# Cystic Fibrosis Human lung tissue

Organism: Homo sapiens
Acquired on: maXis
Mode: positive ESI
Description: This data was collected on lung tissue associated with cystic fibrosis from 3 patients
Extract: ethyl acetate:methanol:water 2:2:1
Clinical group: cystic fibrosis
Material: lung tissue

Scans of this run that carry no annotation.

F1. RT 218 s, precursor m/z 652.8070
# abundant (over 25%)
129.1016,652.8065
# less abundant (5 to 25%)
147.1124,201.0846,226.1219,227.1225,244.1270,276.1546,344.1284,544.2111
# low abundance (up to 5%)
209.0939,213.0870,227.0663,254.1504,258.1486,328.1085,332.1232,355.1640,373.1718,389.2372,447.1679,467.2368,468.2070,498.2060,518.2939,545.2275,572.3080,650.3168,651.2095

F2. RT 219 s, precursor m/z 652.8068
# abundant (over 25%)
129.1023,226.1184,652.8041
# less abundant (5 to 25%)
130.0875,130.1059,131.0874,147.1133,157.0968,201.0899,213.0874,227.0674,244.1290,258.1464,276.1602,318.1074,332.1297,344.1273,355.1591,415.1656,416.1647,468.2180,518.2803,530.7632,544.2075,545.2056,546.2223,585.2474,650.3311
# low abundance (up to 5%)
240.1343,243.1426

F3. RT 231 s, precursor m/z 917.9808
# abundant (over 25%)
215.1407,240.1346,342.1295,360.1417,413.1664,431.1776,573.3171,909.4647,909.9731,910.4855

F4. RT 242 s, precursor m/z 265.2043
# abundant (over 25%)
244.1804,265.2040
# less abundant (5 to 25%)
198.1559,207.1613,235.1744
# low abundance (up to 5%)
100.0753,105.0675,107.0856,109.1048,110.0963,112.1110,119.0841,126.0912,140.1068,145.0999,149.1275,155.0881,155.1233,157.1012,159.1147,161.1274,171.1197,176.1442,185.1336,187.1495,205.1631,206.1690,214.1675,215.1774,236.1825,245.1846,256.1993

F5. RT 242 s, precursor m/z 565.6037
# abundant (over 25%)
565.6052
# less abundant (5 to 25%)
102.0582,104.0531,129.1027,147.1126,197.1265,213.0872,215.1405,226.1177,240.1312,244.1286,262.1385,344.1241
# low abundance (up to 5%)
120.0811,127.0895,130.1052,185.0907,203.0893,209.0902,222.1328,227.1162,243.1361,258.1513,263.1434,355.1666,374.1824,392.1905,405.2089,409.2070,415.1637,492.2953,537.3000,544.2095,547.3262,555.7862,559.6074

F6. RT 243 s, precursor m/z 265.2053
# abundant (over 25%)
244.1813,265.2051
# less abundant (5 to 25%)
198.1561,207.1613,235.1746
# low abundance (up to 5%)
110.0956,112.1125,205.1641,206.1720,214.1699,215.1766,245.1848,256.1988

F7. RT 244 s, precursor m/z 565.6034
# abundant (over 25%)
129.1014,565.6053
# less abundant (5 to 25%)
102.0532,120.0807,147.1118,181.0624,198.1264,199.0762,209.0916,209.1259,213.0888,217.0814,226.1167,226.1524,227.0646,227.1213,240.1338,245.0770,262.1387,265.1203,355.1996,409.2053,442.2282,475.2265,492.3008,520.2756,521.2635,547.3274,548.3434,555.2599,555.7637,559.5996
# low abundance (up to 5%)
175.0935,215.1396,328.1147,346.1287

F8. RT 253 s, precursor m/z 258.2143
# abundant (over 25%)
258.2138
# less abundant (5 to 25%)
100.1113
# low abundance (up to 5%)
197.1328

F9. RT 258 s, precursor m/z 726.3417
# abundant (over 25%)
129.1021,726.3420
# less abundant (5 to 25%)
120.0824,209.0917,213.0871,226.1192,227.1199,237.1270,240.1344,244.1309,258.1426,265.1219,294.1803,344.1332,415.1677,423.2244,447.1548,526.2002,544.2066,545.2100,585.2563,657.2894,688.2783,723.3624,723.8513
# low abundance (up to 5%)
147.1141,155.1228,201.0820,227.0666,241.1342,269.1232,295.1878,332.1259,337.1578,536.3029,724.3508

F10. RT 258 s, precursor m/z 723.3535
# abundant (over 25%)
129.1018,226.1200,237.1265,244.1265,294.1775,344.1259,415.1667,516.2126,544.2017,723.3641
# less abundant (5 to 25%)
120.0790,130.1065,166.0845,222.1255,227.1063,240.1358,243.1311,265.1183,314.1636,423.2309,545.2021,585.2617,629.3207,719.3824

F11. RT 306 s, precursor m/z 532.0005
# abundant (over 25%)
143.0816,160.0442,518.1710
# less abundant (5 to 25%)
115.0516,302.1154,359.1327,519.1612
# low abundance (up to 5%)
144.0838,174.0575,274.1183,348.0935

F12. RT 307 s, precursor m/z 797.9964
# abundant (over 25%)
165.0634,398.0804
# less abundant (5 to 25%)
133.0876,143.0822,160.0397,177.1130,182.0251,239.0416,358.0729,399.0815,400.0807,540.1494
# low abundance (up to 5%)
124.0809,129.1017,131.0690,164.9269,171.0589,174.0550,175.0948,196.0370,240.0448,380.0286,528.1375,541.1467,556.1209

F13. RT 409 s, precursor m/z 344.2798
# abundant (over 25%)
344.2805
# less abundant (5 to 25%)
285.2040

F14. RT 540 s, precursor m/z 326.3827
# abundant (over 25%)
186.2232,326.3818
# low abundance (up to 5%)
184.2066,187.2256

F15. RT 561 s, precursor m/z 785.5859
# abundant (over 25%)
184.0737,782.5651
# less abundant (5 to 25%)
124.9997,146.9782,185.0789,781.5452,783.5717,783.6739
# low abundance (up to 5%)
785.5836

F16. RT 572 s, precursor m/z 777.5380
# abundant (over 25%)
146.9816,575.5061,576.5021,597.4888
# less abundant (5 to 25%)
147.9837,165.0002,184.0737,221.2237,465.2297,598.4833,599.5078,721.4833

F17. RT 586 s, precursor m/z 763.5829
# abundant (over 25%)
184.0735
# less abundant (5 to 25%)
185.0769,186.0795,759.5736,760.5749,761.5864
# low abundance (up to 5%)
125.0011

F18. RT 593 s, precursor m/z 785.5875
# abundant (over 25%)
184.0734
# less abundant (5 to 25%)
185.0768,781.5539,782.5666,783.5693,785.5899
# low abundance (up to 5%)
125.0001,576.4975

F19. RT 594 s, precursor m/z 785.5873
# abundant (over 25%)
184.0739
# less abundant (5 to 25%)
146.9813,185.0775,781.5551,782.5659,783.5702,785.5833
# low abundance (up to 5%)
124.9999,722.4728

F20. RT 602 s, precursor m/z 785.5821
# abundant (over 25%)
184.0728
# less abundant (5 to 25%)
146.9810,185.0743,781.5443,782.5585,783.5693,785.5857
# low abundance (up to 5%)
124.9981

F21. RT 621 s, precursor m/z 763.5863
# abundant (over 25%)
184.0741,759.5765
# less abundant (5 to 25%)
185.0775,186.0788,760.5752,761.5797
# low abundance (up to 5%)
124.9988

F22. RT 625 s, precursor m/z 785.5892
# abundant (over 25%)
184.0747
# less abundant (5 to 25%)
185.0781,782.5643,785.5897
# low abundance (up to 5%)
125.0007,146.9823,781.5512,783.5687

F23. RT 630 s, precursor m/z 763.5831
# abundant (over 25%)
184.0734
# less abundant (5 to 25%)
124.9991,185.0767,186.0779,759.5696,760.5731
# low abundance (up to 5%)
761.5764

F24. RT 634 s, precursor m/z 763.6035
# abundant (over 25%)
184.0736
# less abundant (5 to 25%)
185.0772,759.5688,760.5743
# low abundance (up to 5%)
124.9994,186.0773,761.5773

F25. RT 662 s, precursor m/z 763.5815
# abundant (over 25%)
184.0739,759.5757
# less abundant (5 to 25%)
185.0777,760.5760,761.5792
# low abundance (up to 5%)
186.0777

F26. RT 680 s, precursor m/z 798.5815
# abundant (over 25%)
184.0720,796.5793
# less abundant (5 to 25%)
185.0765,194.9984,605.5435,784.5752,785.5891,794.5812,795.6302
# low abundance (up to 5%)
780.5527

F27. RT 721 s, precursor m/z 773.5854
# abundant (over 25%)
184.0724
# less abundant (5 to 25%)
185.0757,769.5856,770.5895,773.5822
# low abundance (up to 5%)
125.0028,186.0750,771.5870

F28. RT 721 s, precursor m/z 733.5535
# abundant (over 25%)
184.0720
# less abundant (5 to 25%)
185.0761,731.5959,733.5593
# low abundance (up to 5%)
730.5330

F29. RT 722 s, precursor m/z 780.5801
# abundant (over 25%)
184.0724
# less abundant (5 to 25%)
778.5427,780.5709
# low abundance (up to 5%)
185.0745,776.5397

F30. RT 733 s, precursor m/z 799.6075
# abundant (over 25%)
184.0741
# less abundant (5 to 25%)
120.9696,185.0778,186.0814,195.0069,339.2900,795.6158,796.5207,796.6105,799.6004

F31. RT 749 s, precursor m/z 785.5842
# abundant (over 25%)
184.0728,599.5024
# less abundant (5 to 25%)
185.0787,203.1874,313.2750,600.5068,781.5486,782.5560,783.5685,785.5804
# low abundance (up to 5%)
124.9966

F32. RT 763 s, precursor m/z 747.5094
# abundant (over 25%)
184.0734
# less abundant (5 to 25%)
146.9803,575.4916,576.5104,604.5259,744.5847,745.5799

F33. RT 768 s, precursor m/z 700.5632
# abundant (over 25%)
184.0732
# less abundant (5 to 25%)
264.2652,339.2942
# low abundance (up to 5%)
340.2902

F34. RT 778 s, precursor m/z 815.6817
# abundant (over 25%)
184.0739
# less abundant (5 to 25%)
185.0745,361.2737,625.5161,760.5902,811.6036,812.6104,813.6025,813.6691
# low abundance (up to 5%)
339.2968,341.3035,627.5365

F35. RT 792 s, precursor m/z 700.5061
# abundant (over 25%)
184.0737
# less abundant (5 to 25%)
119.0842,124.9991,185.0816,339.2921,340.2850,364.2612,462.2974,561.5276

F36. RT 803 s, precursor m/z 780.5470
# abundant (over 25%)
184.0717
# less abundant (5 to 25%)
146.9839,185.0786,589.5050,780.5565

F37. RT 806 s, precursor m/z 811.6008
# abundant (over 25%)
184.0737,811.6046
# less abundant (5 to 25%)
185.0739,186.0819,627.5320,807.5535,808.5739,809.5613

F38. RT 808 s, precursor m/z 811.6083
# abundant (over 25%)
184.0744
# less abundant (5 to 25%)
185.0764,808.5684,811.6093
# low abundance (up to 5%)
186.0795,807.5771,809.5773

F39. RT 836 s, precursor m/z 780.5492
# abundant (over 25%)
184.0733
# less abundant (5 to 25%)
146.9805,185.0742,780.5533
# low abundance (up to 5%)
599.5011,778.5715

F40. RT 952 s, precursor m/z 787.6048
# abundant (over 25%)
184.0746
# less abundant (5 to 25%)
185.0767,783.5742,784.5781,787.6050
# low abundance (up to 5%)
124.9997,785.5876
